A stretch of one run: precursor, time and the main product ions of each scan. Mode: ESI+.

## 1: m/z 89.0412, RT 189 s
56.9400:4
57.0154:10
57.0711:13
59.0307:100
60.9506:5
60.9868:22
71.9269:6
72.9363:4
84.9600:8
89.0407:15

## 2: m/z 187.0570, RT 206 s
58.0651:3
76.9267:8
84.9602:10
88.9754:7
118.9178:8
122.9509:6
123.0050:4
124.9655:12
127.0387:6
136.9300:100
138.9805:13
140.9541:16
155.0322:11
168.9467:6
168.9908:6
183.9033:6

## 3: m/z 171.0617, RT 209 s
55.0551:31
58.0638:13
73.0648:16
74.9272:9
84.9587:7
88.9486:18
90.9963:13
92.9002:22
92.9646:8
94.9617:42
96.9609:30
102.9428:10
106.9753:13
110.9642:11
110.9796:7
116.9304:42
120.9220:11
120.9512:41
121.0034:27
122.9684:47
124.9398:5
124.9991:18
127.8672:6
134.8815:18
134.9404:30
134.9666:12
135.9422:33
138.9630:100
139.0195:34
140.9751:42
142.9232:13
142.9479:35
151.0334:10
152.9006:9
152.9892:12
171.0637:13

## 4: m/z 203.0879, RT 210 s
120.9203:6
122.9666:7
123.0096:5
128.9855:13
138.9647:6
152.9787:69
154.9470:5
156.9794:7
157.0316:5
170.9847:3
171.0612:100
203.0874:20

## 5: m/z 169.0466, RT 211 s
62.9836:8
68.9811:5
77.0381:5
80.9900:3
88.9998:20
90.9030:3
92.9913:8
94.9873:7
95.0048:7
98.0553:9
103.0133:4
106.9408:3
118.9200:39
119.0084:29
122.9493:11
124.0750:5
124.9595:7
133.0273:7
136.9304:100
141.1358:14
151.0200:18

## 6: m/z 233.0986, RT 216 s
61.8909:4
70.9795:11
75.0756:6
80.9462:8
84.0775:15
84.0876:4
98.9730:18
113.0040:12
113.0147:8
114.0965:21
116.9282:14
124.9913:35
136.9320:83
137.1768:9
156.9181:12
156.9714:10
157.8904:9
169.0142:26
169.0467:90
173.0769:9
174.9894:16
178.8781:16
182.9355:43
187.0271:43
190.1383:4
196.9885:17
200.9200:25
201.0714:100
215.1270:5

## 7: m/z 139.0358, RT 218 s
58.9587:23
62.9323:26
68.9042:4
74.9314:50
75.0246:34
76.9253:100
76.9572:5
77.0181:12
79.0220:38
80.9466:40
84.9597:52
87.9385:28
87.9483:13
91.0282:4
92.9674:69
93.0117:20
107.0268:48
120.9526:91

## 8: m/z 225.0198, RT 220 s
56.9633:14
61.0354:7
84.9588:74
118.9285:10
119.0356:9
127.0346:4
132.8831:9
143.0034:16
145.0176:100
156.9055:20
157.0160:21
160.9370:30
160.9660:3
162.9525:19
164.8947:20
170.9357:16
174.9291:10
175.0321:11
178.9039:5
187.0241:7
189.0437:70
192.9296:20
196.9551:24
206.8938:7
225.0201:6

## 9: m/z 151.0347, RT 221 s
55.0128:10
55.0219:2
82.9501:1
84.9599:10
86.9636:20
88.9650:3
89.0574:31
103.0131:3
104.9732:2
116.9601:3
116.9838:4
118.9159:3
119.0053:1
120.9914:12
122.9453:21
123.0380:1
132.8912:24
132.9625:22
132.9922:9
133.0235:21
133.0832:13
151.0358:100

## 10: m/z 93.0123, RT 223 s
60.9479:4
60.9582:1
60.9841:2
61.0293:2
62.9873:6
74.9301:10
75.0019:26
84.9583:1
93.0127:100

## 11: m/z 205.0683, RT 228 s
68.9823:4
157.0493:12
159.0278:2
159.0567:5
168.9465:8
172.9288:3
172.9820:30
173.0662:11
185.9915:4
186.9600:5
186.9997:45
187.0546:2
205.0680:100

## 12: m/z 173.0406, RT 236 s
76.9275:7
81.0684:11
85.0297:3
94.9631:11
94.9967:10
96.0157:17
108.9763:11
110.9536:12
112.9704:9
118.9208:37
120.9726:7
122.9131:5
122.9492:14
124.9626:31
127.0391:3
127.9548:10
128.9401:4
134.9436:25
136.9314:100
140.9212:4
140.9530:25
141.0026:29
145.9597:4
154.9380:4
154.9658:10

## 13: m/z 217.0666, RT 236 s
56.9642:10
61.0387:8
68.9813:20
102.9429:12
110.9756:27
112.0731:38
114.9719:27
120.9859:13
122.9649:7
136.9827:8
138.9255:7
140.9564:10
152.9014:14
152.9784:23
154.9090:12
154.9827:11
155.0315:24
156.9486:14
157.9122:5
166.9577:5
166.9948:12
170.9321:12
171.0215:17
180.8762:9
181.0063:10
184.8272:4
184.9524:16
186.0863:4
188.9702:17
198.9330:14
198.9784:12
199.0569:14
199.0833:6
199.9255:6
201.2051:5
217.0669:100

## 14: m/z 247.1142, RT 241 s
82.9445:5
111.0081:8
136.9302:14
154.9397:9
158.9106:6
164.9857:3
169.9201:13
174.8739:11
175.9110:3
178.8792:7
178.9769:5
180.8851:6
180.9881:6
184.8589:6
192.8537:6
196.8542:6
196.9454:5
196.9825:5
202.9293:4
210.8273:4
211.0037:6
214.9183:6
215.0873:100
216.0037:4
216.0918:4
228.9267:4
229.0280:5

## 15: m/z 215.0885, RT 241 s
56.9635:5
84.9595:19
118.9200:10
136.9302:100
140.9132:6
140.9604:4
146.9193:11
164.9624:3
170.9016:8
182.8696:4
182.9009:5
196.8572:9
196.9061:5
197.0719:4
197.8926:4
215.0887:56

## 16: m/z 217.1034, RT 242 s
74.0597:9
84.9590:16
110.9741:10
120.9735:8
124.1216:4
124.9679:10
129.0142:8
141.0345:6
141.0889:4
142.9981:9
143.0140:5
147.9187:8
152.9030:5
152.9760:12
153.0497:8
154.9016:9
156.9517:6
156.9836:12
166.9589:29
166.9976:21
168.9974:14
170.9316:12
173.0532:7
180.8754:5
180.9729:18
180.9933:7
182.9339:10
184.8605:4
184.9512:12
198.8934:7
198.9396:7
198.9793:12
199.0583:17
202.9590:8
209.0499:5
217.1037:100

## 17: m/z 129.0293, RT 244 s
69.0680:5
74.9492:3
76.9958:3
83.0478:5
84.9592:21
85.0111:6
92.9396:4
96.9366:2
96.9864:7
97.0036:14
100.9323:45
101.0585:10
104.0193:11
109.0248:20
110.9537:4
110.9778:8
122.9282:1
129.0303:100

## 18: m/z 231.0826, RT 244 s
82.9409:15
84.9569:37
100.9911:4
104.9433:19
106.9795:6
112.8965:10
116.9309:5
124.9861:15
141.0473:16
145.0119:4
148.9468:5
150.9626:64
154.9480:8
166.9568:44
167.0537:5
171.1120:5
173.0266:8
176.9570:8
178.9479:13
180.9128:7
180.9745:40
182.9338:36
184.9633:17
186.9318:10
199.0591:100
200.9978:5
202.9186:24
202.9855:16
210.8558:8
212.9406:9
213.0752:17
213.1651:13
231.0848:58

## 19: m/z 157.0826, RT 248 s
74.9305:100
74.9521:5
83.0835:32
92.9011:28
93.1222:9
96.9373:26
102.9395:45
111.0428:47
120.9538:59
138.9652:40
157.0792:17

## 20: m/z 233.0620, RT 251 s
60.0781:7
68.0235:16
95.0069:12
95.0882:5
96.0156:13
111.0096:9
113.0192:19
136.9292:40
140.0378:3
141.0179:32
156.9178:4
158.9869:6
169.0471:22
170.9214:6
177.1162:7
185.0405:32
195.9082:11
201.0733:16
208.8889:10
214.9129:16
215.0880:100
215.7746:3
216.9932:14
233.0605:7

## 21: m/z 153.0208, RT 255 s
88.9496:11
90.9475:5
90.9958:10
103.0074:9
115.9737:9
116.9846:55
120.9531:12
120.9781:16
121.0080:38
122.9677:18
129.8383:4
134.9491:13
134.9927:10
135.0224:100
136.0365:7
136.9300:24

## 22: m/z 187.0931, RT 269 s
112.9681:2
118.9227:5
123.0039:3
136.9303:40
150.9897:2
152.9624:6
154.9413:10
155.0005:3
158.9932:5
168.8515:2
168.9556:29
169.0015:10
170.0787:4
187.0933:100

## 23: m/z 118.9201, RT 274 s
58.9527:3
86.9593:9
101.0077:100
118.9203:31

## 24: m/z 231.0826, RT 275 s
80.9464:8
84.9566:11
86.0957:13
100.9928:17
114.9832:12
132.9503:10
136.9271:8
136.9420:4
137.0437:7
138.9671:30
143.0011:4
145.0142:12
150.9677:6
152.9000:10
156.8876:6
166.8836:4
166.9551:6
167.0322:7
168.9957:3
174.9288:3
176.8754:25
180.9140:8
180.9717:34
182.9318:13
184.9269:7
194.8569:4
194.8784:16
194.9679:6
198.9039:15
198.9287:13
198.9749:8
199.0541:73
212.8836:4
212.9447:16
231.0840:100

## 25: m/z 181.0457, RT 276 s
69.0331:3
72.9859:8
83.0068:4
84.9595:100
90.9776:5
93.0121:22
102.9958:7
116.9323:10
116.9759:28
120.9826:5
121.0059:13
134.8920:8
134.9418:25
150.9646:10
162.9024:8
162.9336:4
162.9604:10
163.0164:6
181.0465:3

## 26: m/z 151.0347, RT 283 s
59.0477:8
68.9829:17
73.0038:6
78.9510:4
78.9837:7
84.9591:6
86.9543:23
88.9677:5
88.9983:29
94.8988:8
100.9296:10
100.9536:9
102.0156:10
103.0136:100
103.9570:6
104.9911:8
118.9083:3
119.0080:50
121.0112:7
122.9474:4
132.9852:5
133.0224:34

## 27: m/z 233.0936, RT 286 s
56.9659:18
74.9287:6
84.9573:7
120.0784:6
134.9375:5
136.9301:18
145.0139:13
170.9295:6
173.0769:10
189.0381:20
196.9813:10
200.9454:7
202.9312:7
214.9404:4
215.0877:100

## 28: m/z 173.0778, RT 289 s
84.9593:5
108.9600:3
126.9669:4
136.9298:23
140.9231:3
140.9493:6
141.0011:9
153.0434:3
154.9413:44
154.9740:32
155.0305:5
155.0665:2
163.8999:6
173.0773:100

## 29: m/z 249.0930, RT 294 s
84.9576:11
108.9876:10
129.0105:9
141.0481:6
144.9176:10
154.9091:5
156.9936:6
157.0099:9
157.0416:15
163.9178:6
169.0467:9
173.0067:15
176.8882:10
178.9505:6
180.9251:6
180.9655:8
184.8345:4
185.0765:10
187.0600:6
198.8486:23
198.9298:63
198.9796:23
199.0563:26
201.0739:80
201.8267:4
202.9256:7
204.0947:16
204.1347:14
212.9420:41
213.0743:15
217.0637:6
217.0917:22
230.8975:8
230.9550:11
231.0814:100
232.9384:4

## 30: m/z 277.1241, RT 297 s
56.9619:4
84.9585:9
85.0108:4
100.9895:3
126.9699:5
141.0195:5
145.0161:51
166.9309:5
168.9791:12
180.8622:4
188.9267:6
194.9669:3
198.8966:4
204.8998:3
205.8822:4
212.0896:3
213.0729:20
216.9406:7
222.8884:4
224.9065:4
226.9043:6
226.9839:4
231.0553:14
245.0980:28
258.9346:3
259.1151:78
277.1241:100

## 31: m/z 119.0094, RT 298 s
62.9814:5
68.9818:7
86.9552:20
90.9023:9
90.9911:8
101.0078:100
102.9533:3
119.0125:22

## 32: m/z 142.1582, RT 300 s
56.9416:23
68.9796:6
69.0687:100
69.9878:4
88.9513:5
92.9686:14
95.9501:11
96.9338:10
100.9321:5
100.9509:11
100.9669:3
109.9765:23
120.9407:7
123.9216:20
123.9472:7
142.1566:65

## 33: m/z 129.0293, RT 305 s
52.9484:6
56.9405:23
56.9629:6
68.9812:8
70.9804:5
72.9385:4
74.9283:3
76.9973:8
79.0129:6
83.0111:9
84.9588:34
89.0160:12
95.0866:12
97.0030:100
100.9296:7
115.0155:7

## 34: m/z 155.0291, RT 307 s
76.9919:4
84.9587:3
95.0076:9
106.9554:4
119.0189:3
122.9291:36
123.0023:100
136.9299:17
137.0187:6
137.0309:4
155.0299:38

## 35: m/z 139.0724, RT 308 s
58.9573:9
60.9874:9
62.9809:4
70.9854:7
72.9852:10
74.9307:61
75.0025:31
77.0190:13
80.9491:22
84.9597:26
88.9522:100
88.9806:17
89.0178:26
90.9926:22
95.0032:12
107.0301:15
108.9585:3
110.9762:5
119.0071:16
120.9242:10
120.9511:51
121.0749:21

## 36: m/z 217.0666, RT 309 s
67.0144:63
82.0037:35
82.0212:5
84.8910:5
95.0099:22
120.9539:20
120.9748:4
136.9339:4
136.9822:6
138.9321:29
140.0426:100
148.9520:23
152.9747:13
155.0301:11
156.8904:18
166.9542:14
166.9929:40
168.9982:27
170.0545:7
180.9691:33
185.0816:11
188.9464:24
198.9298:21
217.0670:44

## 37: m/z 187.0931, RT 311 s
74.0590:14
76.9280:28
84.9624:2
92.9728:16
111.0419:16
112.0978:18
118.9202:24
136.9309:33
136.9759:20
137.0193:2
138.9796:14
156.9891:22
187.0938:100

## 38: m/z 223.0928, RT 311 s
84.9596:43
84.9823:3
112.9859:27
125.0177:29
128.9448:12
133.0425:18
134.9376:12
147.0253:15
152.9770:10
154.9801:24
155.0085:5
172.9299:5
178.1235:26
186.9548:8
187.1163:4
187.2114:3
190.9419:50
191.0124:38
204.9431:18
205.9182:17
223.0907:100

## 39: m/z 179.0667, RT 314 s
63.0145:20
68.9812:15
80.9431:7
82.0258:28
82.9186:21
83.0168:11
84.9569:25
85.0263:42
102.9461:5
103.0121:48
104.9936:8
106.8574:4
111.9664:12
114.9846:38
115.0052:24
116.9310:9
116.9910:7
117.0267:26
118.9383:12
128.9687:5
130.9445:31
131.0085:100
132.9000:21
132.9882:5
141.9338:53
142.9640:11
146.9559:5
147.0034:17
147.0358:18
148.9642:41
150.9059:25
160.9029:17
160.9372:20
164.9457:23
170.8712:9
179.0686:81

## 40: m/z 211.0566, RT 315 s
80.9460:11
84.9576:100
102.9426:4
107.0228:9
110.9750:19
117.0283:10
133.0227:9
134.9889:9
138.0308:24
148.9638:20
150.0905:33
164.9794:14
166.0865:12
166.9383:32
167.1665:6
171.0256:6
172.9307:14
177.9164:29
178.8808:3
178.9542:15
182.9297:15
192.9367:13
192.9563:30
193.0075:10
211.0566:41

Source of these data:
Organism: Mus musculus
Acquired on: 6545 Q-TOF LC/MS
Health: ARDS
Treatment: ARDS, engineered EVs (IL10)
Material: bronchoalveolar lavage fluid
Extract: chloroform-methanol-water (1:3:1)
Latitude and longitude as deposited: 40.00 N, 83.02 W
Project: Untargeted metabolomics of mice BALF (treatment of ARDS with EVs) (POS mode 1E4 1E3)
Accession: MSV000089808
